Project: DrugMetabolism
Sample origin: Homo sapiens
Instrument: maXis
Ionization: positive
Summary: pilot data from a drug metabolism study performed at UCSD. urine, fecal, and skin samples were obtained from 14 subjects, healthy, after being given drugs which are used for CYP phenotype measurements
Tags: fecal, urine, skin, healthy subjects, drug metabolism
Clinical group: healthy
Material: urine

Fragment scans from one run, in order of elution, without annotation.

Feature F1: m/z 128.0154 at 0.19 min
82.0071 127
84.9543 42
85.0202 60
86.9483 72
100.0194 143
102.9612 72
110.0020 435
111.0077 83
116.0185 76
116.9651 39
118.0338 118
119.0273 180
120.0364 76
123.0009 42
123.0134 49
128.0139 999

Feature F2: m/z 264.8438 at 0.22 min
80.9415 102
90.9712 73
98.9120 66
112.8894 189
114.8890 132
122.0699 55
136.0447 89
137.0390 68
138.9042 59
144.9922 48
151.9796 46
152.0199 999
196.8743 102
198.8484 52
203.0485 137
204.9531 77
205.0691 132
206.8324 68
222.9217 57
225.0302 64
246.8513 48
263.0637 64

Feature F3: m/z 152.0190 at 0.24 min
76.0359 41
76.0690 999
77.0758 94
152.0201 199

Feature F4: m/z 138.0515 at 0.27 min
79.0140 46
111.0023 38
120.0454 21
138.0521 999

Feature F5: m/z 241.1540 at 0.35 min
128.1011 21
134.0548 20
142.9353 19
152.9592 16
154.9207 36
159.0272 40
161.0043 19
165.0779 16
174.0063 26
178.0501 30
179.0739 17
182.0767 19
195.0015 21
196.0414 26
196.0828 51
214.9593 23
219.0881 33
221.0399 22
222.0932 30
226.0619 17
229.0474 19
241.1549 999

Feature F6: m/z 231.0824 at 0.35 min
84.0351 80
145.0090 54
152.0740 49
172.1579 75
184.8019 124
200.9580 52
212.1158 44
213.1262 52
226.8724 62
229.1523 330
231.0830 999

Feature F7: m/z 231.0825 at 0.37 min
85.0235 381
98.9805 342
124.0706 329
125.0740 368
171.0495 315
171.0734 473
179.9733 250
181.9948 210
186.0473 289
188.9458 263
191.9277 355
193.0013 394
201.2397 434
207.9695 355
221.0067 512
229.1560 999

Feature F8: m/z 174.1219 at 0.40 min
87.0380 74
116.9654 102
129.0193 134
139.0019 77
154.0227 117
154.9387 51
156.0643 216
156.1195 63
174.1214 999

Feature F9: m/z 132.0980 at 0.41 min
86.0917 999
87.0942 101
90.8926 47
113.9575 44
132.0969 585

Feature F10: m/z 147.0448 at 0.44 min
86.0540 999
87.0361 90
87.0584 137
101.0563 49
104.0667 46
119.0136 103
124.0081 41
128.0684 126
147.0476 83

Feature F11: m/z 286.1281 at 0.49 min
85.0212 123
86.0260 15
120.9564 17
125.0172 66
126.0284 21
143.0290 52
144.0963 42
151.9962 20
185.0517 14
186.0556 17
188.9872 16
196.0027 15
209.0430 343
210.0461 51
211.0341 21
220.9108 17
227.0536 164
228.0614 15
231.9391 17
248.9182 19
270.0366 18
286.1284 999

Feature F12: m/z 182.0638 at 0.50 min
107.9480 68
108.9518 95
126.0270 155
126.9323 62
137.0465 68
141.9550 113
148.9383 48
150.0307 89
152.0068 54
153.0697 56
155.0529 467
156.0694 92
158.9294 86
159.9673 68
159.9833 65
167.0396 199
169.0435 68
176.0247 54
182.0664 999

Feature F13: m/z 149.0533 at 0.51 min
98.0556 45
105.0286 116
119.0157 63
122.0573 37
127.0246 124
130.0816 37
130.9632 55
143.9472 55
146.0415 55
149.0559 999

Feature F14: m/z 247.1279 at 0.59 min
84.0381 170
118.0440 62
118.0818 943
119.0872 47
130.0492 97
132.0073 50
132.0611 138
136.9313 82
148.0606 67
150.0477 94
176.9673 85
184.0759 56
184.0996 144
184.9667 73
185.0967 53
199.9447 82
205.0148 70
219.9653 108
229.1185 91
230.0132 62
230.1015 275
247.1308 999

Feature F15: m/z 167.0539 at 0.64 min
84.9564 19
120.0768 333
121.0802 31
167.0542 999

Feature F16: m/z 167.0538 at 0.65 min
110.0302 38
120.0766 355
121.0795 42
131.0489 17
149.0532 18
167.0539 999

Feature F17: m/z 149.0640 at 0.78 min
105.0278 999
123.0391 104

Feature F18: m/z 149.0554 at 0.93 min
84.9591 77
104.0020 61
105.0294 207
113.9640 69
149.0576 999

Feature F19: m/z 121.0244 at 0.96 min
120.0056 34
120.0429 140
121.0234 999

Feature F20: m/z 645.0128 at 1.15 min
335.1859 375
365.1311 296
396.3723 250
458.8172 328
465.7577 328
469.0504 546
526.6722 281
547.8392 296
641.5099 328
643.0625 328
645.0115 999

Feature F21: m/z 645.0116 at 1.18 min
201.0357 390
318.8872 375
337.1003 375
364.0381 281
366.1390 500
371.0826 297
372.8672 265
378.9083 469
386.9964 312
466.7825 312
485.7296 406
491.8984 609
498.9562 265
503.9383 343
506.8454 437
540.0952 515
549.0080 359
558.0157 359
574.7963 297
602.8160 328
603.0187 328
645.0100 999

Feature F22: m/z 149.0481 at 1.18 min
84.9510 234
105.0303 999
106.8853 287
130.0833 319
131.9987 680

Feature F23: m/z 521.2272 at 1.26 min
207.1092 999
223.9375 78
238.0524 51
240.9061 105
324.8519 105
325.0820 43
337.1111 86
338.1138 57
347.9714 48
386.0555 67
403.0264 59
409.9539 54
417.0840 51
429.9636 51
438.9414 51
442.9005 48
466.7598 43
494.1127 92
504.1086 70

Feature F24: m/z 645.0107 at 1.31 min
83.0132 233
226.1072 315
248.9173 233
365.1369 219
370.9442 356
373.8205 315
379.0044 233
408.0645 452
429.0558 260
449.1349 246
451.0377 411
472.7071 301
505.7113 246
523.8572 260
540.7265 233
550.0486 328
563.8173 274
601.9902 260
624.7706 233
645.0186 999

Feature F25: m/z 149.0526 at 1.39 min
105.0316 369
126.0362 651
131.9989 999
137.0610 586

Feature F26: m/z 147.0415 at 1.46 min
91.0465 110
105.0391 74
106.9853 55
118.9414 80
119.0420 63
147.0406 999

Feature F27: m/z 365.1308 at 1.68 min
117.0821 624
280.9762 843
284.9988 500
288.9915 500
344.0341 999

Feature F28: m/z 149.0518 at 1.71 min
105.0306 999
125.0290 373
130.0255 328
132.0039 373
146.0010 492

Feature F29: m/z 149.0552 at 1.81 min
105.0295 227
125.9709 45
134.0085 52
149.0570 999

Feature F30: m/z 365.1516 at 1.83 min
157.0569 833
201.0232 966
237.8769 866
241.8671 800
280.9413 700
287.9760 600
314.0797 833
336.8843 700
363.0520 999

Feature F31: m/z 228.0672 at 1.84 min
86.0873 52
139.0379 50
145.9234 48
149.0563 64
150.0526 50
163.0682 48
181.0490 52
181.0695 108
181.0996 75
186.9839 48
198.0752 158
198.1041 46
204.9616 102
228.0684 999

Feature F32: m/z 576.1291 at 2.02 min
174.0205 46
180.0645 63
192.0311 110
218.0099 84
236.0237 132
254.0338 159
327.1042 103
345.1149 55
371.0907 40
397.0714 511
398.0739 119
415.0816 999
416.0850 235

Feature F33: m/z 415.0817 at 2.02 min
118.0571 154
149.0679 72
178.9954 79
209.9885 94
226.0141 94
236.0231 210
237.0723 113
254.0305 85
324.6585 97
325.0630 801
326.0721 157
327.0490 267
328.0386 226
329.0482 75
341.0710 110
343.0749 198
344.0765 101
357.0530 999
358.0598 173
377.0782 91
405.0081 104
413.0498 79

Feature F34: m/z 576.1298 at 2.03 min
192.0315 55
210.0448 46
218.0112 44
236.0223 92
254.0322 160
327.1002 60
397.0710 453
398.0762 76
415.0828 999
416.0853 196

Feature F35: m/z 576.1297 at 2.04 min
174.0202 69
180.0643 76
192.0322 89
210.0412 86
218.0139 71
236.0219 87
254.0345 142
327.1045 49
345.1080 56
397.0712 504
398.0733 111
415.0822 999
416.0844 293
417.0872 43

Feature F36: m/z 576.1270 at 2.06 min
105.0298 41
174.0238 88
180.0647 88
210.0419 86
218.0105 102
236.0213 184
237.0262 56
254.0312 130
272.0418 44
327.0956 45
345.1189 40
397.0699 488
399.0824 48
415.0836 999
416.0855 214
417.0789 58

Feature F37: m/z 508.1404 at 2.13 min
151.0980 395
152.1008 77
157.0318 69
168.0956 105
177.0516 75
181.1017 63
198.0568 999
199.0625 113
265.0694 121
311.0760 55
311.1026 61
314.1076 58
332.9803 75
360.9145 55
381.0927 58
385.1555 66
407.1676 88
422.0539 61
444.9313 75
466.9139 80
506.2136 94
508.1383 141

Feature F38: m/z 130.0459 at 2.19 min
83.0468 31
84.0379 338
84.9543 18
85.0437 66
130.0472 999

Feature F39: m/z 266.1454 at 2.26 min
84.9536 100
85.0227 477
105.0288 100
107.0507 118
129.0630 114
130.0465 213
131.0455 168
135.0884 118
137.0554 95
144.1148 114
163.0028 86
179.1008 104
196.9155 82
199.0228 213
207.0644 999
208.0675 109
244.9825 109
248.0868 204
262.9930 91

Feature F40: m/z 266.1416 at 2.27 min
85.0227 296
102.0480 34
123.0481 52
127.1091 45
129.0628 41
130.0468 107
131.0491 62
136.0712 36
144.0917 72
151.0020 34
152.0979 48
163.0089 33
181.0032 34
199.0221 53
199.1481 29
207.0619 366
208.0700 76
215.0211 29
239.1460 40
248.0883 112
262.9908 31
266.1383 999

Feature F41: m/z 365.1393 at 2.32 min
186.9267 53
186.9645 35
223.1040 53
223.1534 44
243.0972 42
281.0086 42
281.9891 59
282.8798 40
294.8959 35
299.8763 57
301.9807 48
305.1597 77
307.9966 57
363.0963 42
363.1627 860
363.2231 48
365.1397 999

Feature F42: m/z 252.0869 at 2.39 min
126.0350 43
145.0262 128
146.0312 55
169.0490 47
177.0512 999
178.0556 115
178.0813 42
195.0251 51
206.0232 43

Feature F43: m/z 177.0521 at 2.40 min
117.0255 56
135.9406 65
138.0215 49
142.0364 56
145.0256 109
149.0634 75
154.9395 140
168.9590 51
170.9586 79
172.9456 44
177.0530 999

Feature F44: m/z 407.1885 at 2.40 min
85.0238 57
114.0803 44
138.9860 49
158.0519 53
177.0526 50
181.0904 39
185.0338 36
197.0726 34
199.0356 50
204.0951 52
211.0935 52
212.9915 39
261.1483 50
284.0491 53
296.0520 47
322.0121 45
327.0821 45
342.9818 37
349.1867 100
389.0997 61
405.1093 39
407.1897 999

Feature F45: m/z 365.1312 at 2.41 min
122.0216 927
155.0906 927
166.9024 571
235.1116 678
259.0292 713
265.0265 785
283.0630 749
288.9251 749
300.1310 856
325.0332 606
348.3195 999
349.2070 892
356.9894 963
360.9555 927

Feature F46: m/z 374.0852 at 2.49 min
149.0322 96
149.0574 255
170.0581 93
198.0504 999
199.0252 191
199.0545 144
199.0798 72
217.0674 82
276.0898 93
297.9908 66
301.0715 82
309.3835 74
315.1202 77
317.0795 80
318.8594 85
345.2238 69
348.0760 80
349.0046 82
356.0697 88
358.0437 85
372.2302 80
374.0860 444

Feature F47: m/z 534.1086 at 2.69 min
216.9464 44
237.0808 49
239.0219 44
256.0998 44
273.0557 91
291.0523 63
311.0564 173
337.1061 136
340.0658 419
341.0775 106
342.0636 112
347.0830 43
348.9189 49
358.0817 320
359.0860 94
360.0769 131
361.0854 65
436.9607 41
441.1166 62
456.0681 52
501.5562 41
534.1072 999

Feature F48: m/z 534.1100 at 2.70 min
112.0718 34
179.0237 33
273.0575 91
299.0353 36
304.9493 34
311.0690 92
337.1050 61
340.0595 228
341.0666 47
342.0609 49
343.0417 33
358.0824 134
359.0745 47
360.0840 92
376.1220 34
381.9275 46
385.0450 35
416.1562 36
435.1144 39
436.0991 34
476.8250 35
534.1104 999

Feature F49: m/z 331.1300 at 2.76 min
83.0175 12
120.0809 13
134.0558 9
142.0897 9
149.0578 110
150.0612 10
150.0864 11
181.0451 9
220.0796 11
247.0524 8
271.0810 10
272.1377 19
272.1773 9
282.1169 9
283.1299 30
287.1536 12
298.1503 31
299.1559 11
303.0971 9
315.0972 14
316.1082 22
331.1306 999

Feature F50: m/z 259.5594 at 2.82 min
84.9447 198
85.0232 645
97.0189 184
103.0356 262
113.0188 999
121.0987 198
131.0314 298
141.0210 163
159.0254 758
160.0265 234
165.0575 177
172.0405 234
181.0614 170
194.0480 255
205.1242 255
212.9403 149
215.0292 198
219.0461 198
232.0761 198
243.0406 163
251.0441 163
256.0350 163

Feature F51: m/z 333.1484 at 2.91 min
105.0295 58
149.0575 552
150.0535 76
151.0974 88
152.0891 97
166.0321 53
171.1104 60
182.0635 371
213.1220 56
229.0893 63
235.7591 74
274.1640 65
283.1291 139
293.8863 65
298.1477 109
313.2169 107
314.2012 60
331.0613 56
331.1289 999
331.1853 90
331.2288 192
333.1481 466

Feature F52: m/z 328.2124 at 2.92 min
85.0239 500
107.0504 704
125.0924 999
147.1146 545
210.0978 772
212.9416 726
217.1263 409
237.1644 568
247.8588 454
251.1255 545
275.0784 885
275.1208 500
276.2333 409
280.0949 726
281.1859 522
284.0696 500
285.0404 590
293.1757 431
294.1264 772
299.0794 613
301.2142 500
326.1704 500

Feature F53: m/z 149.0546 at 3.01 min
105.0256 250
130.0203 87
141.0181 100
149.0561 999

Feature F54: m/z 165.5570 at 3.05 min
84.9530 631
98.9960 473
123.0417 403
126.0602 280
147.0650 999
148.0720 894
155.0508 438
157.0490 508

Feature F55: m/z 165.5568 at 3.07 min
84.9556 999
104.0291 483
105.0265 306
109.0528 290
111.0158 532
125.9883 322
133.9296 290
138.0636 564
143.9953 306
147.0598 370
148.0729 306

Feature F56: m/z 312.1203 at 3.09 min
79.0470 32
105.0299 77
149.0564 321
150.0945 36
175.1145 30
201.1172 29
218.8635 30
230.0668 31
244.0791 43
251.1293 75
255.1062 33
270.0774 39
275.1374 42
276.1408 65
277.1409 29
283.0885 43
283.1166 32
299.0123 31
303.1200 35
309.6931 44
310.2026 430
312.1221 999

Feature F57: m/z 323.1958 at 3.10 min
117.0830 68
123.0343 90
177.1166 74
184.8294 52
201.0274 58
213.1314 193
215.1532 119
227.0918 61
227.1400 71
259.0786 55
281.0971 58
287.2084 90
314.9394 68
321.1706 71
321.2235 74
323.1980 999

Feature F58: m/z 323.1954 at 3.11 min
75.0918 125
105.0294 61
135.9761 61
153.1294 54
159.0766 76
161.0891 64
164.0335 71
164.9119 66
180.0955 76
187.0654 88
205.1207 59
209.1056 76
213.1037 66
213.1255 201
233.0740 59
253.0925 83
255.0342 64
269.8171 91
278.8648 61
304.0272 59
321.1671 103
323.1945 999

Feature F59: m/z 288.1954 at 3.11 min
135.0786 68
135.0954 49
148.0733 49
164.0414 55
174.8991 59
181.0112 42
201.0075 59
204.9586 34
215.1412 123
239.0972 51
255.0952 34
270.1753 34
271.2099 38
283.0741 53
288.1993 999

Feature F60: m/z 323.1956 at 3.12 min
137.1242 81
172.2250 55
180.9820 84
194.9715 52
198.9716 81
213.1221 104
217.1269 62
218.0594 68
227.1383 123
260.9245 84
264.1142 68
280.9554 58
287.2182 152
299.1115 55
315.0460 65
321.1346 140
323.1954 999

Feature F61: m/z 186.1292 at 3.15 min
75.0199 129
83.0789 66
99.0575 53
107.0314 50
107.0420 55
127.0894 134
128.0511 95
140.0943 63
143.9571 55
145.0926 63
146.9578 79
155.1025 58
163.1116 999
163.9342 71
164.1155 50
171.9751 61
181.1237 261

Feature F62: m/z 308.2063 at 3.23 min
122.0952 78
126.0885 111
164.1030 157
182.1157 999
183.1221 152
247.1823 298
289.1821 46
308.2039 67

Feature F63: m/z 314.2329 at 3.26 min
85.0237 113
105.0309 41
149.0558 999
153.1231 61
253.1455 65
255.1583 82
271.1271 50
312.2180 243
314.2353 526
